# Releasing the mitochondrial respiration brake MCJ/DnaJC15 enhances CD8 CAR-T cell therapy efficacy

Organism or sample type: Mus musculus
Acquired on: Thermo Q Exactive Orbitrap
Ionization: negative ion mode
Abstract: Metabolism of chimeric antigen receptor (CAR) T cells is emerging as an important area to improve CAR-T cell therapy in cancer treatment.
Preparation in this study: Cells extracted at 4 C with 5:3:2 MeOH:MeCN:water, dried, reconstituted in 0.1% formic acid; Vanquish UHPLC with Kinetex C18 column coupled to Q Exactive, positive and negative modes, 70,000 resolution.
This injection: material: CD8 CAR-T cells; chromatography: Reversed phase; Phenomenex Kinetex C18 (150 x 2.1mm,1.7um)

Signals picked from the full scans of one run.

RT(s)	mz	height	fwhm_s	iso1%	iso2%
108	127.113	5.1e5	2	-	-
108	197.020	4.4e5	2	-	-
108	255.124	3.7e5	9	-	-
108	269.140	3.1e5	13	20	-
108	273.171	2.5e5	2	-	-
108	519.149	2.0e5	2	-	-
108	464.302	1.8e5	2	-	-
108	268.983	1.8e5	2	-	-
108	200.979	1.5e5	3	-	-
108	203.129	1.4e5	6	-	-
108	101.061	1.4e5	11	-	-
108	503.250	1.2e5	5	-	-
108	312.973	1.1e5	2	-	-
108	517.229	1.1e5	2	-	-
108	501.234	9.8e4	5	-	-
108	263.150	9.7e4	3	-	-
108	272.158	8.8e4	2	-	-
108	489.234	8.8e4	7	-	-
108	487.218	8.3e4	4	-	-
108	381.132	8.2e4	2	-	-
108	353.160	7.9e4	5	-	-
108	195.139	7.8e4	2	-	-
108	459.187	7.5e4	2	-	-
108	335.135	7.4e4	4	-	-
108	471.224	7.1e4	3	-	-
108	378.141	6.9e4	1	-	-
108	533.260	6.7e4	2	-	-
108	411.202	5.8e4	1	-	-
108	316.185	5.4e4	1	-	-
108	179.035	5.4e4	2	-	-
108	235.098	5.3e4	3	-	-
108	214.145	2.4e5	2	-	-
108	273.127	1.8e5	2	-	-
108	235.137	1.4e5	2	-	-
108	511.183	1.3e5	2	-	-
108	179.071	1.2e5	6	-	-
108	333.119	1.1e5	3	-	-
108	461.167	1.1e5	1	-	-
108	351.145	1.0e5	2	-	-
108	256.236	6.2e4	11	-	-
108	205.087	3.5e5	3	-	-
108	247.082	1.3e5	4	-	-
108	413.218	1.0e5	6	-	-
108	404.201	9.8e4	2	-	-
108	413.182	9.8e4	6	-	-
108	288.153	9.5e4	4	-	-
108	441.213	8.6e4	3	-	-
108	177.056	8.3e4	4	-	-
108	160.038	6.8e4	38	-	-
108	457.244	6.6e4	3	-	-
108	515.250	6.4e4	4	-	-
108	559.276	5.7e4	2	-	-
109	295.155	6.1e5	2	-	-
109	167.108	3.7e5	2	-	-
109	113.024	1.7e5	21	-	-
109	566.274	1.6e5	4	-	-
109	159.066	1.5e5	18	-	-
109	614.259	1.4e5	3	-	-
109	231.160	1.4e5	5	-	-
109	314.169	1.0e5	2	-	-
109	242.140	9.9e4	2	-	-
109	447.187	9.8e4	6	-	-
109	283.139	9.6e4	2	-	-
109	441.198	8.2e4	2	-	-
109	350.109	8.2e4	3	-	-
109	291.164	6.3e4	2	-	-
109	249.153	5.9e5	2	15	-
109	165.056	4.7e5	2	-	-
109	362.970	4.4e5	2	-	-
109	318.980	3.4e5	2	-	-
109	175.080	2.9e5	5	-	-
109	99.009	1.9e5	3	-	-
109	157.069	1.5e5	5	-	-
109	413.203	1.3e5	3	-	-
109	451.183	1.2e5	2	-	-
109	300.044	1.1e5	5	-	-
109	147.959	1.0e5	38	-	-
109	630.253	7.8e4	2	-	-
109	363.060	7.4e4	2	-	-
109	339.145	6.7e4	2	-	-
109	381.192	6.6e4	2	-	-
109	217.145	6.4e4	5	-	-
109	293.139	3.0e5	2	-	-
109	183.066	2.7e5	4	-	-
109	598.264	1.2e5	4	-	-
109	84.991	1.1e5	5	-	-
109	594.232	1.0e5	5	-	-
109	353.032	7.1e4	3	-	-
109	259.082	5.6e4	3	-	-
110	303.145	6.1e5	4	20	-
110	582.269	3.2e5	4	35	-
110	300.102	3.2e5	6	21	-
110	279.128	2.2e5	3	-	-
110	580.253	2.1e5	4	40	-
110	209.082	1.9e5	5	-	-
110	245.103	1.7e5	9	-	-
110	339.003	1.4e5	4	-	-
110	114.934	1.3e5	7	-	-
110	325.148	1.2e5	2	-	-
110	531.245	1.2e5	3	-	-
110	296.158	1.1e5	2	-	-
110	261.171	1.1e5	4	-	-
110	279.101	1.1e5	4	-	-
110	313.148	7.8e4	1	-	-
110	321.192	7.5e4	2	-	-
110	271.119	6.1e5	6	-	-
110	329.161	5.6e5	13	16	-
110	286.083	5.5e5	6	-	-
110	287.080	4.1e5	6	-	-
110	287.114	3.6e5	7	-	-
110	168.103	2.7e5	2	-	-
110	447.134	2.7e5	2	-	-
110	596.248	2.6e5	5	36	-
110	269.122	2.0e5	2	-	-
110	283.068	1.8e5	2	-	-
110	542.274	1.7e5	2	-	-
110	321.171	1.7e5	3	-	-
110	265.144	1.5e5	4	-	-
110	612.243	1.4e5	5	-	-
110	320.143	1.1e5	4	-	-
110	302.169	1.1e5	6	-	-
110	225.150	1.0e5	9	-	-
110	307.095	1.0e5	2	-	-
110	157.051	9.6e4	9	-	-
110	87.045	9.0e4	9	-	-
110	501.271	8.9e4	4	-	-
110	345.119	8.7e4	4	-	-
110	355.213	8.6e4	4	-	-
110	82.954	8.0e4	6	-	-
110	380.051	7.3e4	2	-	-
110	429.250	7.1e4	2	-	-
110	261.985	6.7e4	21	-	-
110	149.061	5.3e5	2	-	-
110	412.967	4.6e5	2	-	-
110	302.073	3.0e5	5	-	-
110	115.040	2.1e5	31	-	-
110	380.156	1.7e5	3	-	-
110	365.137	1.2e5	3	-	-
110	93.001	1.2e5	6	-	-
110	259.191	9.4e4	2	-	-
110	242.148	8.5e4	2	-	-
110	166.015	7.7e4	2	-	-
110	368.977	2.9e5	2	-	-
110	327.164	2.0e5	3	-	-
110	339.164	1.9e5	3	-	-
110	379.161	1.1e5	2	-	-
110	389.145	9.4e4	4	-	-
110	295.095	9.1e4	5	-	-
110	392.156	9.1e4	3	-	-
110	390.185	7.0e4	4	-	-
110	197.155	6.1e4	2	-	-
111	301.166	6.2e5	5	-	-
111	228.161	5.1e5	2	-	-
111	319.176	2.5e5	11	-	-
111	353.137	2.1e5	4	-	-
111	578.237	2.0e5	4	37	-
111	245.176	1.4e5	3	-	-
111	411.188	1.4e5	4	-	-
111	169.051	1.1e5	5	-	-
111	587.271	1.1e5	4	-	-
111	272.122	1.0e5	5	-	-
111	617.318	7.8e4	4	-	-
111	286.087	4.5e5	6	-	-
111	331.176	4.2e5	14	-	-
111	387.202	3.5e5	8	-	-
111	300.098	3.1e5	6	-	-
111	377.182	3.1e5	7	25	-
111	482.295	2.1e5	2	34	-
111	267.073	1.9e5	7	-	-
111	545.261	1.6e5	2	-	-
111	261.098	1.6e5	9	-	-
111	347.135	1.4e5	6	-	-
111	347.244	1.3e5	2	-	-
111	562.242	1.3e5	4	-	-
111	129.019	7.1e4	2	-	-
111	277.051	5.6e5	5	-	-
111	363.166	4.6e5	4	-	-
111	564.258	2.4e5	9	-	-
111	341.179	2.3e5	3	-	-
111	301.202	2.1e5	5	-	-
111	275.114	2.0e5	9	-	-
111	343.158	1.7e5	2	-	-
111	320.190	1.4e5	2	-	-
111	533.224	1.4e5	1	-	-
111	319.155	1.2e5	3	-	-
111	606.268	1.2e5	5	-	-
111	306.128	9.9e4	3	-	-
111	450.198	9.3e4	2	-	-
111	559.313	9.3e4	1	-	-
111	351.122	8.3e4	1	-	-
111	454.193	6.9e4	1	-	-
111	389.218	2.7e5	3	-	-
111	303.109	2.0e5	9	-	-
111	160.936	1.7e5	12	-	-
111	276.054	1.3e5	5	-	-
111	243.087	1.3e5	7	-	-
111	346.159	1.2e5	8	-	-
111	353.179	1.2e5	2	-	-
111	135.045	1.2e5	2	-	-
111	125.061	1.0e5	5	-	-
